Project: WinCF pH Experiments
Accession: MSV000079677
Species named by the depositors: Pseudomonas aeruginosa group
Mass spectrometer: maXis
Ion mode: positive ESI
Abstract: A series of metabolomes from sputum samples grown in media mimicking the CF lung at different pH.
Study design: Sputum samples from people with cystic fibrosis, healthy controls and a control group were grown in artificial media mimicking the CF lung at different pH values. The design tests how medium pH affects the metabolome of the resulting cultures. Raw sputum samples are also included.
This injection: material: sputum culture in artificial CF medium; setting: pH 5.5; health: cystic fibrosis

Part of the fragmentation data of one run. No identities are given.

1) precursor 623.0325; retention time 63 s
Big peaks [above 30% of base peak]:
623.0257	540.0060	477.9867
Mid-size peaks [10-30%]:
503.0758	475.9910	469.1119	421.0703	340.9101	335.2306	151.1583

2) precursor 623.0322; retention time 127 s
Big peaks [above 30% of base peak]:
623.0348	540.0041
Mid-size peaks [10-30%]:
558.0005	515.9475	477.9926	475.9843	457.9756	341.7873	267.9322	152.0759

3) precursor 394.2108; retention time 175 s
Big peaks [above 30% of base peak]:
394.2095	273.1504	246.0738	234.0237	190.0277	181.0944	130.0860	129.1087	120.0808	110.0715

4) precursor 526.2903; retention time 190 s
Big peaks [above 30% of base peak]:
526.2872
Mid-size peaks [10-30%]:
393.0531	379.0482	362.9305	319.9767	210.0872	184.0877	170.1310	143.0489	128.0514

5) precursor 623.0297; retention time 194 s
Big peaks [above 30% of base peak]:
623.0281	540.0094
Mid-size peaks [10-30%]:
621.1207	558.1113	550.8329	477.9930	456.0846	269.0396	197.0484	184.1037

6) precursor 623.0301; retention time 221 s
Big peaks [above 30% of base peak]:
623.0345	540.0038
Mid-size peaks [10-30%]:
604.9929	567.8651	529.4448	372.9273	345.8714	331.2134	253.1079	170.1412

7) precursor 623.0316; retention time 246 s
Big peaks [above 30% of base peak]:
623.0292	616.3298	540.1143	540.0114	483.0201	477.9879	415.9678	328.1528	304.1724	217.0704

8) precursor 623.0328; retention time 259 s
Big peaks [above 30% of base peak]:
623.0261	540.0093	504.2938	495.9942	418.4721	415.9386	393.9642	353.9541	290.9348	287.0724

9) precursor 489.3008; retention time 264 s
Big peaks [above 30% of base peak]:
489.3028	370.1532	367.9422	334.7717	333.9539	281.1017	220.9622	185.1165	147.0972
Mid-size peaks [10-30%]:
110.0688

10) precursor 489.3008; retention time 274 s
Big peaks [above 30% of base peak]:
489.3004	470.2867	413.2714	388.0990	335.1973	283.9919	283.9316	214.1720	173.0758	159.0696

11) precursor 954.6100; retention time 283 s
Big peaks [above 30% of base peak]:
489.3012	488.2981
Mid-size peaks [10-30%]:
490.3110	466.3122	431.2967	430.3796
Small peaks [below 10%]:
391.1633	318.3853	303.1573	103.0523

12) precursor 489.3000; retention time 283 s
Big peaks [above 30% of base peak]:
489.2991	470.2867	413.2623
Mid-size peaks [10-30%]:
487.2562	471.2835	414.2637	408.1705	291.1852	224.8409	166.0487

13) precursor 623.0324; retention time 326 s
Big peaks [above 30% of base peak]:
623.0254	540.0634	540.0095	432.4735	366.2097	344.9998	342.0965	282.2800	258.2763	180.1019

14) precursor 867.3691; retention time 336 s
Big peaks [above 30% of base peak]:
453.1667
Mid-size peaks [10-30%]:
455.1625	454.1686
Small peaks [below 10%]:
755.8199	496.7153	453.3104	452.6526	437.1879	415.2328	104.0556

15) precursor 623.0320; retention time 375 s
Big peaks [above 30% of base peak]:
623.0327	562.2442	532.2322	475.2122	350.3367	302.3621	301.1363	241.0699	135.0106	115.0987

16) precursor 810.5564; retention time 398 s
Big peaks [above 30% of base peak]:
184.0727
Mid-size peaks [10-30%]:
337.2728	133.0844
Small peaks [below 10%]:
810.5656	492.2870	339.2853	309.1924	291.2341	221.1400	134.0892

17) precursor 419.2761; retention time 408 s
Big peaks [above 30% of base peak]:
419.2776
Mid-size peaks [10-30%]:
293.1256	262.0499	261.1529	203.0537	185.0788	171.1358	171.0619	164.0646	108.0822

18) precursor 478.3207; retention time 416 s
Big peaks [above 30% of base peak]:
478.3213
Mid-size peaks [10-30%]:
340.2939	297.1794	270.3175	265.2583	205.1297	159.0272
Small peaks [below 10%]:
378.2168	376.2401	136.1170

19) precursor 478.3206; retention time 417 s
Big peaks [above 30% of base peak]:
478.3210
Mid-size peaks [10-30%]:
345.2427	177.1107
Small peaks [below 10%]:
417.2002	307.1196	251.2994	223.0980	182.0787	169.0800	133.0823

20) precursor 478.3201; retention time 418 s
Big peaks [above 30% of base peak]:
478.3218
Mid-size peaks [10-30%]:
137.1297
Small peaks [below 10%]:
409.1832	357.1932	344.2281	269.1309	251.1194	238.0394	213.0766	196.0730

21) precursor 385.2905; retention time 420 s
Big peaks [above 30% of base peak]:
385.2917
Mid-size peaks [10-30%]:
194.1160	151.0726	149.1084	149.0995	149.0588	121.0618	119.0819	111.1496	100.0725

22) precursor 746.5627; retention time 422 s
Big peaks [above 30% of base peak]:
184.0718	133.0847
Mid-size peaks [10-30%]:
547.3319	177.1115
Small peaks [below 10%]:
746.5723	605.5428	415.2127	217.0851	201.1180	185.0764

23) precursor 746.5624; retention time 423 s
Big peaks [above 30% of base peak]:
184.0726
Mid-size peaks [10-30%]:
186.0733	133.0839
Small peaks [below 10%]:
603.5168	421.2532	309.1813	307.2271	195.0695	167.0491	112.9274

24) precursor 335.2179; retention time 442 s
Big peaks [above 30% of base peak]:
224.1261
Mid-size peaks [10-30%]:
225.1286	152.1046	151.0993	150.0953
Small peaks [below 10%]:
211.0358	195.0890	156.0926	142.9488	103.0966

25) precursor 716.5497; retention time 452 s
Big peaks [above 30% of base peak]:
184.0722	177.1114	133.0856
Mid-size peaks [10-30%]:
716.5553	329.3069	283.1787	241.2545	197.2248	141.1651	118.0928

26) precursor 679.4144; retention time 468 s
Big peaks [above 30% of base peak]:
679.4153
Mid-size peaks [10-30%]:
581.2515	369.3040	337.1758	184.0728	115.0771
Small peaks [below 10%]:
442.3666	325.2742	264.0125	209.0593

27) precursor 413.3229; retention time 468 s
Big peaks [above 30% of base peak]:
153.0538
Mid-size peaks [10-30%]:
413.3199	171.0631	135.0480
Small peaks [below 10%]:
315.3772	184.0726	170.1149	167.0720	165.1626	158.9640

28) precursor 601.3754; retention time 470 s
Big peaks [above 30% of base peak]:
323.1845	268.1222	267.1211
Mid-size peaks [10-30%]:
527.2950	471.2340	416.1754	415.1714	293.2035	238.0676	131.0694

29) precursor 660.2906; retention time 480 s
Big peaks [above 30% of base peak]:
660.2859
Mid-size peaks [10-30%]:
520.4971	389.2512	377.3083	376.3051	375.3109	362.1694	264.2700	231.0863	107.1028

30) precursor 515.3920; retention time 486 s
Big peaks [above 30% of base peak]:
515.3912	248.1283
Mid-size peaks [10-30%]:
405.2391	400.2340	344.1936	329.6812	266.1423	177.0576	149.0594	124.0855

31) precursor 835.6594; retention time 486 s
Big peaks [above 30% of base peak]:
184.0742
Mid-size peaks [10-30%]:
835.6660	777.6654	776.5739	474.3782	431.3122	406.3254	365.2856	361.2710	337.3443

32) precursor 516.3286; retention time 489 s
Big peaks [above 30% of base peak]:
516.3281	266.1361
Mid-size peaks [10-30%]:
456.3060	404.2026	344.1812	248.1245	230.1147	221.1691	202.1186	175.1094

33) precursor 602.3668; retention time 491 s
Big peaks [above 30% of base peak]:
602.3663	542.3333	292.1547
Mid-size peaks [10-30%]:
543.3519	430.2213	310.1598	276.1472	247.1489	246.1508	228.1358

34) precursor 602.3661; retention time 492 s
Big peaks [above 30% of base peak]:
602.3666	292.1526
Mid-size peaks [10-30%]:
600.4359	543.3749	543.3328	542.3472	409.2753	368.2403	293.1515	246.1480

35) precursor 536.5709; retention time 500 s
Big peaks [above 30% of base peak]:
536.5751
Mid-size peaks [10-30%]:
496.2896	423.2012	398.3508	397.3628	383.2889	282.3177	256.2687	202.1269	181.0463

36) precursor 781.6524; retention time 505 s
Big peaks [above 30% of base peak]:
184.0723
Mid-size peaks [10-30%]:
446.3398	424.3619	423.3415	389.3013	381.2973	338.2943	164.0086
Small peaks [below 10%]:
767.6813	483.3347

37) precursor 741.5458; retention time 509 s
Big peaks [above 30% of base peak]:
184.0720
Mid-size peaks [10-30%]:
741.5524	682.4735	599.5025	316.1868	199.0009	185.0706	182.9594	135.0106	105.0719

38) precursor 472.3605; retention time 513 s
Big peaks [above 30% of base peak]:
171.0635	153.0546
Mid-size peaks [10-30%]:
154.0560	125.0583
Small peaks [below 10%]:
287.3181	226.2543	215.1244	195.0643	132.1026	116.9464

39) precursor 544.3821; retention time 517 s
Big peaks [above 30% of base peak]:
225.0731	207.0620
Mid-size peaks [10-30%]:
281.1329	264.1237	222.1120	197.0823	189.0552	185.0818	183.0629	179.0684

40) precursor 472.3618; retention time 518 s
Big peaks [above 30% of base peak]:
171.0643	153.0540
Mid-size peaks [10-30%]:
154.0557	125.0577
Small peaks [below 10%]:
362.2208	210.1155	172.0669	135.0436	109.0625	107.0494

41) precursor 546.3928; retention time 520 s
Big peaks [above 30% of base peak]:
477.3199	281.1377	227.0901	225.0747	208.0620	207.0643	185.0814	183.0644	167.0681	139.0758

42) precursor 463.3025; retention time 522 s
Big peaks [above 30% of base peak]:
463.3013	351.1751	141.0532
Mid-size peaks [10-30%]:
405.2894	377.2928	353.1863	348.9688	309.2025	243.9828	159.0659

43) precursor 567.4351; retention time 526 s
Big peaks [above 30% of base peak]:
266.1372	248.1262
Mid-size peaks [10-30%]:
378.2633	268.1405	267.1436	249.1323	220.1350	207.0614	202.1208
Small peaks [below 10%]:
322.1974

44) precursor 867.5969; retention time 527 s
Big peaks [above 30% of base peak]:
478.3214	477.3175
Mid-size peaks [10-30%]:
495.3039	475.3615	474.3530	184.0720
Small peaks [below 10%]:
391.2870	245.0971	172.0639	171.0631

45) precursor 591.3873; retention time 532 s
Big peaks [above 30% of base peak]:
591.3860
Mid-size peaks [10-30%]:
480.2657	479.2616	181.0558
Small peaks [below 10%]:
406.2122	391.2739	364.3981	287.1603	272.2910	247.1356

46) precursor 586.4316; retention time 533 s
Big peaks [above 30% of base peak]:
253.0680	235.0585	209.0800	181.0489
Mid-size peaks [10-30%]:
584.3839	254.0701	207.0652	191.0684	163.0770	132.1016

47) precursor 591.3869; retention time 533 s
Big peaks [above 30% of base peak]:
591.3828
Mid-size peaks [10-30%]:
480.2715	479.2613	402.3094	367.1424	360.2104	332.3401	332.2785	286.2043	234.1062

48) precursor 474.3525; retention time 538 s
Big peaks [above 30% of base peak]:
474.3540	362.2242	362.1945	361.1918	305.1277
Mid-size peaks [10-30%]:
417.2513	249.0665	171.0651
Small peaks [below 10%]:
418.2580	153.0524

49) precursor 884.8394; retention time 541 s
Big peaks [above 30% of base peak]:
495.5660	494.5647
Mid-size peaks [10-30%]:
184.0730
Small peaks [below 10%]:
627.5316	520.3907	496.5759	496.3041	495.3036	413.2567	308.2767

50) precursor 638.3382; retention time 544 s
Big peaks [above 30% of base peak]:
621.3101	566.2506	565.2478	510.1959	509.1881	363.2587	335.1795	317.1801	292.1535	271.2057

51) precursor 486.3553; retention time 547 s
Big peaks [above 30% of base peak]:
486.3542	374.2306
Mid-size peaks [10-30%]:
375.2307	262.1045
Small peaks [below 10%]:
484.5390	483.5323	376.2247	374.2793	319.1421	244.0938

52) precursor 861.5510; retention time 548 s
Big peaks [above 30% of base peak]:
859.5574	581.2403	494.5728	471.2373	415.1740	184.0723
Mid-size peaks [10-30%]:
731.3925	563.2247	527.3017	361.2697

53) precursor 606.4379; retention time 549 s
Big peaks [above 30% of base peak]:
322.1673	276.1568
Mid-size peaks [10-30%]:
606.4400	435.3376	434.2910	338.3616	338.3332	336.1743	323.1697	301.1991

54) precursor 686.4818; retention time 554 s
Big peaks [above 30% of base peak]:
325.1618	269.0997	251.0900
Mid-size peaks [10-30%]:
311.1127	308.1480	307.1551	270.1022	233.0796	151.0961
Small peaks [below 10%]:
184.0729

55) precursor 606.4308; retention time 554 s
Big peaks [above 30% of base peak]:
493.2766	322.1622	304.1523	276.1569	225.0733
Mid-size peaks [10-30%]:
545.3738	497.2643	434.2830	323.1657	235.1338

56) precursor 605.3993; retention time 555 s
Big peaks [above 30% of base peak]:
605.3997	322.1628	225.0738
Mid-size peaks [10-30%]:
545.3801	493.2686	323.1670	276.1569	124.0849
Small peaks [below 10%]:
284.2959	155.8616

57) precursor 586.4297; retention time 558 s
Big peaks [above 30% of base peak]:
253.0700	225.0736	213.0728	211.0578	193.0484
Mid-size peaks [10-30%]:
235.0570	209.0793	195.0663	181.0473	163.0736

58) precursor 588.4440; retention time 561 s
Big peaks [above 30% of base peak]:
213.0754	211.0597	193.0474
Mid-size peaks [10-30%]:
270.1408	235.0568	214.0767	212.0639	195.0641	183.0662	149.0591

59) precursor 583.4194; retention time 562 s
Big peaks [above 30% of base peak]:
225.0753	207.0645
Mid-size peaks [10-30%]:
268.2975	267.1252	254.2814	211.0594	209.0804	193.0494	179.0679	161.0570

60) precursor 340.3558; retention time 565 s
Big peaks [above 30% of base peak]:
340.3568
Mid-size peaks [10-30%]:
338.3378
Small peaks [below 10%]:
301.7402	240.2249	229.1264	214.2098	184.0741	144.1421	133.0453	131.1332

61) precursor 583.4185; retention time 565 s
Big peaks [above 30% of base peak]:
225.0753	207.0671	197.0820
Mid-size peaks [10-30%]:
282.3104	254.2810	226.0784	211.0563	179.0719	151.0735	141.1579

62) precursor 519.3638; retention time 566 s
Big peaks [above 30% of base peak]:
519.3635	407.2393
Mid-size peaks [10-30%]:
408.2393
Small peaks [below 10%]:
481.5279	480.5138	401.3161	295.1157	250.1470	237.1568	162.8750

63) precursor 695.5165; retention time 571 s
Big peaks [above 30% of base peak]:
320.1473
Mid-size peaks [10-30%]:
693.4550	692.4574	691.4483	376.2091	321.1501
Small peaks [below 10%]:
510.5641	292.1553	234.0787	233.0769

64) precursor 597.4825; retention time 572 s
Big peaks [above 30% of base peak]:
264.1218	225.0751	207.0658	192.1380
Mid-size peaks [10-30%]:
595.4571	265.1246	264.2631	263.1079	262.1032	190.1216

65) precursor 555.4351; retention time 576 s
Big peaks [above 30% of base peak]:
497.2754	441.2062
Mid-size peaks [10-30%]:
552.6361	499.3638	499.2862	498.2771	480.5419	301.1776	284.2835	254.2826

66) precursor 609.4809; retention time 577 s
Big peaks [above 30% of base peak]:
294.1288	276.1224	204.1376
Mid-size peaks [10-30%]:
277.1212	266.1407	248.1306	232.1394	221.0452	205.1394	121.0646

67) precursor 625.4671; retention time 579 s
Big peaks [above 30% of base peak]:
253.0698	235.0584	209.0810	181.0489
Mid-size peaks [10-30%]:
272.0811	254.0672	225.0769	207.0669	153.0564	135.0779

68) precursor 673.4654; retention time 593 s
Big peaks [above 30% of base peak]:
673.4658
Mid-size peaks [10-30%]:
671.4799	633.4778	618.5775	507.4721	313.2705	280.0975	243.0833	168.1198	110.1064

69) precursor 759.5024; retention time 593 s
Big peaks [above 30% of base peak]:
759.5012	184.0721
Mid-size peaks [10-30%]:
574.4924	339.2896	323.1045
Small peaks [below 10%]:
697.4729	482.5338	353.1604	295.0769	185.0764

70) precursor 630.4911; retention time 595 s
Big peaks [above 30% of base peak]:
297.1320	241.0693	239.0542	223.0573	221.0420	197.0780	169.0513
Mid-size peaks [10-30%]:
521.3101	295.1160	195.0638

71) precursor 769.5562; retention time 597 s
Big peaks [above 30% of base peak]:
184.0731
Mid-size peaks [10-30%]:
769.5606	625.5131	481.5225	410.2292	339.1469	307.0842	279.0906	177.1104	164.0069

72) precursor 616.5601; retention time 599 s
Big peaks [above 30% of base peak]:
616.5596
Mid-size peaks [10-30%]:
613.5499	483.3709	481.3918	308.2909	239.1202	219.2076	181.1356	137.0786	121.0859

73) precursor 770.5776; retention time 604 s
Big peaks [above 30% of base peak]:
381.1502	325.0903	307.0817	184.0720
Mid-size peaks [10-30%]:
382.1600	308.0809	270.1036	269.1030	263.0880	144.1128

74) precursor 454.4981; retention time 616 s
Big peaks [above 30% of base peak]:
454.4938	452.5189
Mid-size peaks [10-30%]:
436.4879	254.2815	226.2517	205.0506	192.0450	174.0927	161.1352	102.0624

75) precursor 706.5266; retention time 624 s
Big peaks [above 30% of base peak]:
706.5328	184.0724
Mid-size peaks [10-30%]:
594.4006	575.4257	438.5066	185.0740	152.0802	140.0829	125.0015
Small peaks [below 10%]:
469.4122

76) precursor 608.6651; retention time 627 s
Big peaks [above 30% of base peak]:
284.2932	283.3176	282.3134
Mid-size peaks [10-30%]:
608.6693	590.6190	522.5797	520.5793	492.5442	226.2513	67.0615

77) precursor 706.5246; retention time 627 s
Big peaks [above 30% of base peak]:
184.0715
Mid-size peaks [10-30%]:
706.5197	185.0720
Small peaks [below 10%]:
594.3898	339.2906	258.2756	169.0589	124.0882	123.0942	110.0686

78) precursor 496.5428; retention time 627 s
Big peaks [above 30% of base peak]:
496.5404	494.5628	494.5312
Mid-size peaks [10-30%]:
478.5284	254.2804
Small peaks [below 10%]:
454.4890	286.3040	282.3119	272.2941	240.2648

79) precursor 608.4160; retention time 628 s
Big peaks [above 30% of base peak]:
608.4153	606.6467	494.5208	284.2912	282.3157
Mid-size peaks [10-30%]:
605.5918	492.5518	324.3283	296.3462	215.0975

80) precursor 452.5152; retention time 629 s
Big peaks [above 30% of base peak]:
452.5150
Mid-size peaks [10-30%]:
254.2785
Small peaks [below 10%]:
301.2940	282.3110	226.2495	198.2218	135.1187	134.0741	133.1000	95.0845

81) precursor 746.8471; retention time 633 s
Big peaks [above 30% of base peak]:
746.8477	264.2634	184.0723
Mid-size peaks [10-30%]:
744.8364	522.5900	510.5500	482.5264	469.3714	297.1259	270.3107

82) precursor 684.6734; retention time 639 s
Big peaks [above 30% of base peak]:
241.1172	239.1008
Mid-size peaks [10-30%]:
313.1891	297.1912	295.1752	257.1173	240.1057	221.0872	195.1033	169.0807

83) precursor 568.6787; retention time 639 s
Big peaks [above 30% of base peak]:
568.6776	566.7288	520.6965	279.8358	256.1878	221.1864	184.2390	156.2047	142.1857	133.1382

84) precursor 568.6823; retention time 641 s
Big peaks [above 30% of base peak]:
524.6649	522.6656	510.7022	454.5527	285.3522	284.3490	282.2103	142.1864	124.1117	105.0934

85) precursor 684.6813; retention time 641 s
Big peaks [above 30% of base peak]:
295.1776	241.1179	239.1013	221.0896
Mid-size peaks [10-30%]:
619.6498	315.2068	313.1899	297.1887	240.1069	169.0868

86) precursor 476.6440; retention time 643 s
Big peaks [above 30% of base peak]:
474.5104	429.4263	238.1945	168.1153	166.1850	166.1619	155.0829	133.1482	111.1101	99.1178

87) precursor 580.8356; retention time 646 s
Big peaks [above 30% of base peak]:
580.8342	578.8709	525.7549	511.7360	510.7383	493.7184	492.7181	482.6904	354.9067	165.1639

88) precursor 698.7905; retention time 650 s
Big peaks [above 30% of base peak]:
253.1544
Mid-size peaks [10-30%]:
309.2323	254.1571	235.1373	209.1502	181.1082
Small peaks [below 10%]:
560.6894	327.2484	271.1690	207.1344

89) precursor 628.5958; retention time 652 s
Big peaks [above 30% of base peak]:
560.5969
Mid-size peaks [10-30%]:
562.6028	561.5999
Small peaks [below 10%]:
556.3445	550.4241	519.4595	465.3460	411.1743	347.3855	144.1359

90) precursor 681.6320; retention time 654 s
Big peaks [above 30% of base peak]:
253.1087	209.1093
Mid-size peaks [10-30%]:
608.4832	607.4797	561.5829	551.4150	254.1158	253.1559	235.0929	181.0747

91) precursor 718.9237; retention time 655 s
Big peaks [above 30% of base peak]:
718.9247	576.5865	575.5912
Mid-size peaks [10-30%]:
716.9077	714.5205	494.5957	212.2249	196.2087	184.1018	180.1825

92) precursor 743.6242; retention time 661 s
Big peaks [above 30% of base peak]:
685.6422
Mid-size peaks [10-30%]:
686.6430	683.6669	664.6525	663.6509	608.5689	607.5751	605.7473	602.7310	184.1283

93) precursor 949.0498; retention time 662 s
Big peaks [above 30% of base peak]:
664.6628	663.6580
Mid-size peaks [10-30%]:
686.6584	685.6609	607.5731	290.2423	289.2136	287.2331	286.3588	285.2280

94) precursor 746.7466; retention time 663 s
Big peaks [above 30% of base peak]:
686.6526	685.6501	607.5750	184.1288
Mid-size peaks [10-30%]:
687.6471	664.6528	663.6532	551.5063	185.1304	164.0540

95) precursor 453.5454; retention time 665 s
Big peaks [above 30% of base peak]:
453.5443
Mid-size peaks [10-30%]:
293.1736	268.3346	254.3190	230.2806	226.2885	202.2469
Small peaks [below 10%]:
409.2379	241.2579	209.0371

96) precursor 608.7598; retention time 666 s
Big peaks [above 30% of base peak]:
608.7659	555.6776	554.6613	520.6621	494.5910	355.1126	284.3353	254.3213	165.1277	115.1354

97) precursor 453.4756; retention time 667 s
Big peaks [above 30% of base peak]:
453.4745	242.2819	214.2527	186.2207
Mid-size peaks [10-30%]:
254.2852	215.2533
Small peaks [below 10%]:
315.1830	282.3080	230.2475	158.1907

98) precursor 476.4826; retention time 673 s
Big peaks [above 30% of base peak]:
476.4814
Mid-size peaks [10-30%]:
473.3848	135.0017
Small peaks [below 10%]:
474.3506	431.3434	273.1479	258.2769	256.3001	194.1634	132.0983

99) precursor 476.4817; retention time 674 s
Big peaks [above 30% of base peak]:
476.4841
Small peaks [below 10%]:
433.2933	430.3647	293.2148	269.1481	186.2249	174.9301	139.0901	138.1026	134.9994

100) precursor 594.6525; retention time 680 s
Big peaks [above 30% of base peak]:
538.5854	492.5523	282.3132	255.2903	254.2835
Mid-size peaks [10-30%]:
578.6030	494.5593	311.3005	268.3054	256.2635
